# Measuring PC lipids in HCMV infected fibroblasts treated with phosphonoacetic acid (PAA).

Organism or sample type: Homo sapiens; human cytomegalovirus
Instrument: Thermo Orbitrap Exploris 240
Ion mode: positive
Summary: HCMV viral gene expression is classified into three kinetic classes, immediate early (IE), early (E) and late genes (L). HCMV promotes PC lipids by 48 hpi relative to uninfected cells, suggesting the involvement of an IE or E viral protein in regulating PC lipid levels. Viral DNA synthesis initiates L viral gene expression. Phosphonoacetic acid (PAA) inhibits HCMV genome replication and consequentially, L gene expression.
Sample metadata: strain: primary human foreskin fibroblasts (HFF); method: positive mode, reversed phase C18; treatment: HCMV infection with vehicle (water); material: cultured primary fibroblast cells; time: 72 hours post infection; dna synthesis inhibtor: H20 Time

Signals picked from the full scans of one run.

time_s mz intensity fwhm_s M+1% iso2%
1013 578.4412 7.1e4 41 - -
1015 220.2060 6.5e4 14 - -
1016 591.4366 1.2e5 23 - -
1016 431.2380 7.4e4 6 - -
1017 295.1902 6.2e4 11 - -
1018 324.2467 1.1e5 56 - -
1018 300.0722 9.0e4 15 - -
1018 399.1778 6.7e4 12 - -
1019 626.2821 8.5e4 43 - -
1019 610.6246 6.6e4 31 - -
1020 282.2216 1.6e5 50 - -
1020 719.4364 9.4e4 25 - -
1020 575.1749 8.1e4 61 - -
1022 582.8623 5.9e4 12 - -
1023 592.4567 8.0e4 6 - -
1024 496.4195 1.0e5 12 - -
1024 547.4182 8.6e4 8 - -
1024 227.2063 6.5e4 25 - -
1025 545.4393 7.8e4 28 - -
1025 707.4910 7.1e4 25 - -
1026 540.4465 7.8e4 13 - -
1026 251.1642 7.4e4 18 - -
1027 453.3669 1.0e5 42 - -
1027 779.5574 7.4e4 9 - -
1027 685.4349 6.9e4 12 - -
1027 512.4154 9.0e4 46 - -
1027 738.5489 8.2e4 26 - -
1027 482.0204 6.6e4 14 - -
1028 209.0807 6.1e4 15 - -
1029 468.3891 9.6e4 34 - -
1029 422.3264 9.5e4 24 - -
1029 530.4201 9.0e4 17 - -
1029 533.4393 8.3e4 20 - -
1029 241.2219 7.9e4 14 - -
1029 394.3466 6.6e4 28 - -
1030 239.2249 1.9e5 26 - -
1030 237.1962 6.7e4 21 - -
1030 780.5681 6.4e4 11 - -
1031 705.4207 9.3e4 8 - -
1031 230.2114 7.3e4 20 - -
1031 561.4340 6.9e4 12 - -
1032 248.0255 1.0e5 26 - -
1032 444.4046 9.0e4 145 - -
1032 762.2171 8.2e4 7 - -
1032 614.4832 8.1e4 65 - -
1034 515.8910 8.1e4 27 - -
1034 862.6479 7.9e4 14 - -
1034 498.2433 7.3e4 23 - -
1034 213.2042 6.7e4 15 - -
1034 544.1376 6.4e4 12 - -
1035 872.6505 1.0e5 11 - -
1037 533.4026 8.0e4 23 - -
1037 699.2554 7.7e4 34 - -
1038 467.4935 8.1e4 56 - -
1039 220.2060 6.3e4 13 - -
1040 556.2550 8.1e4 11 - -
1040 687.2019 6.2e4 25 - -
1041 468.0051 6.0e4 13 - -
1042 723.5305 3.5e5 49 - -
1042 547.4185 8.3e4 15 - -
1042 564.4254 7.8e4 14 - -
1042 908.2582 6.3e4 19 - -
1042 223.1805 6.0e4 14 - -
1044 712.4862 8.9e4 23 - -
1044 238.1025 8.9e4 31 - -
1044 531.4621 7.0e4 19 - -
1044 237.1961 6.5e4 17 - -
1045 680.7028 7.6e4 14 - -
1046 624.2359 9.6e4 174 - -
1046 207.1856 8.7e4 87 - -
1046 399.1780 6.3e4 15 - -
1047 907.2603 7.9e4 8 - -
1047 266.2226 7.3e4 62 - -
1047 547.4549 6.1e4 10 - -
1049 438.3787 1.1e5 14 - -
1049 691.4050 8.0e4 49 - -
1049 560.4964 6.6e4 8 - -
1050 675.1473 7.0e4 9 - -
1051 227.2063 6.7e4 24 - -
1051 515.4243 6.4e4 7 - -
1051 545.4390 6.2e4 16 - -
1052 820.5214 1.0e5 66 - -
1052 533.4394 8.5e4 5 - -
1053 226.2165 1.7e5 39 - -
1053 206.1903 1.1e5 16 - -
1053 517.4466 7.1e4 8 - -
1053 560.4306 1.7e5 61 - -
1053 872.6516 8.3e4 13 - -
1053 804.6045 7.0e4 12 - -
1054 596.6085 1.2e5 22 - -
1054 687.2013 7.5e4 14 - -
1055 612.1821 7.0e4 10 - -
1055 209.0808 6.0e4 21 - -
1056 225.2092 2.2e5 8 - -
1056 467.3825 9.8e4 87 - -
1056 556.4415 9.8e4 28 - -
1056 562.2811 8.2e4 28 - -
1056 526.1712 7.1e4 12 - -
1057 520.4359 9.4e4 7 - -
1058 352.8976 7.6e4 8 - -
1058 217.1070 6.9e4 18 - -
1059 558.4514 9.2e4 77 - -
1059 379.9164 9.2e4 23 - -
1060 215.2199 7.1e4 8 - -
1061 312.3260 1.0e5 168 - -
1063 677.3893 6.4e4 7 - -
1064 526.4310 1.3e5 44 - -
1064 719.4363 1.0e5 34 - -
1064 489.3126 9.5e4 40 - -
1064 298.2111 7.7e4 23 - -
1064 213.2043 7.2e4 5 - -
1065 906.2585 1.0e5 12 - -
1066 422.3263 9.5e4 18 - -
1066 738.5492 7.1e4 9 - -
1066 578.4412 7.0e4 36 - -
1067 533.4023 1.0e5 12 - -
1067 482.0201 6.4e4 6 - -
1068 610.6245 1.0e5 27 - -
1068 778.5893 9.5e4 65 - -
1069 872.6508 1.2e5 14 - -
1069 694.7186 9.9e4 45 - -
1070 562.4019 1.0e5 30 - -
1070 453.4777 1.0e5 53 - -
1071 530.4202 8.4e4 68 - -
1072 419.3156 1.0e5 90 - -
1072 862.6471 8.3e4 26 - -
1072 685.4351 6.6e4 15 - -
1073 279.0932 1.4e5 10 - -
1073 547.4184 9.5e4 37 - -
1073 306.2904 8.5e4 61 - -
1073 234.1851 7.1e4 12 - -
1073 266.2226 6.8e4 17 - -
1074 394.3462 7.1e4 19 - -
1074 733.4513 6.8e4 13 - -
1074 517.4468 6.0e4 9 - -
1075 556.4413 8.6e4 16 - -
1075 496.4199 7.3e4 56 - -
1075 485.4675 7.0e4 11 - -
1076 800.5947 6.4e4 20 - -
1077 482.4047 1.3e5 30 - -
1078 561.4341 7.4e4 35 - -
1078 801.5697 6.1e4 8 - -
1079 544.1376 8.7e4 46 - -
1079 468.3890 8.4e4 23 - -
1079 224.2008 7.6e4 6 - -
1080 240.2323 9.5e4 71 - -
1080 687.2012 9.0e4 21 - -
1080 224.0870 6.2e4 13 - -
1080 467.4934 9.7e4 48 - -
1080 626.2819 7.1e4 17 - -
1080 209.1648 6.4e4 10 - -
1081 439.4621 1.3e5 17 - -
1082 202.1802 1.2e5 43 - -
1082 733.4519 7.1e4 6 - -
1082 515.4234 6.9e4 11 - -
1084 738.5494 8.9e4 29 - -
1084 241.2219 7.6e4 61 - -
1084 815.5850 6.2e4 8 - -
1084 908.2585 6.0e4 13 - -
1086 226.1994 1.2e5 7 - -
1086 237.1961 8.1e4 28 - -
1087 540.4466 8.2e4 53 - -
1088 216.1957 8.1e4 33 - -
1088 221.1172 7.8e4 104 - -
1088 533.4027 7.5e4 16 - -
1088 680.7025 7.3e4 17 - -
1089 507.4234 6.0e4 5 - -
1090 545.4391 8.1e4 48 - -
1090 658.5094 6.2e4 11 - -
1090 800.5946 6.0e4 9 - -
1091 227.2063 6.5e4 26 - -
1092 251.1641 7.5e4 37 - -
1093 234.1852 7.0e4 20 - -
1093 612.1822 6.1e4 21 - -
1094 556.4414 7.6e4 11 - -
1095 562.4464 1.1e5 51 - -
1095 512.4153 9.5e4 102 - -
1095 762.2184 8.1e4 15 - -
1095 907.2598 7.9e4 49 - -
1095 304.2287 6.3e4 13 - -
1096 724.5337 8.8e4 46 - -
1097 467.3825 8.3e4 59 - -
1097 470.8115 6.9e4 9 - -
1097 236.1726 6.9e4 8 - -
1098 252.2071 6.1e4 11 - -
1098 862.6469 6.0e4 9 - -
1099 379.9163 7.3e4 12 - -
1099 680.7025 6.9e4 7 - -
1099 614.4830 6.9e4 21 - -
1100 547.4184 8.5e4 36 - -
1100 422.3263 6.6e4 14 - -
1100 209.0809 6.6e4 16 - -
1102 561.4339 7.2e4 15 - -
1103 556.2550 8.6e4 24 - -
1104 596.6087 7.8e4 64 - -
1106 906.2590 8.1e4 35 - -
1106 872.6510 8.0e4 7 - -
1107 515.4243 6.6e4 8 - -
1107 626.2822 6.4e4 13 - -
1108 438.3787 8.0e4 57 - -
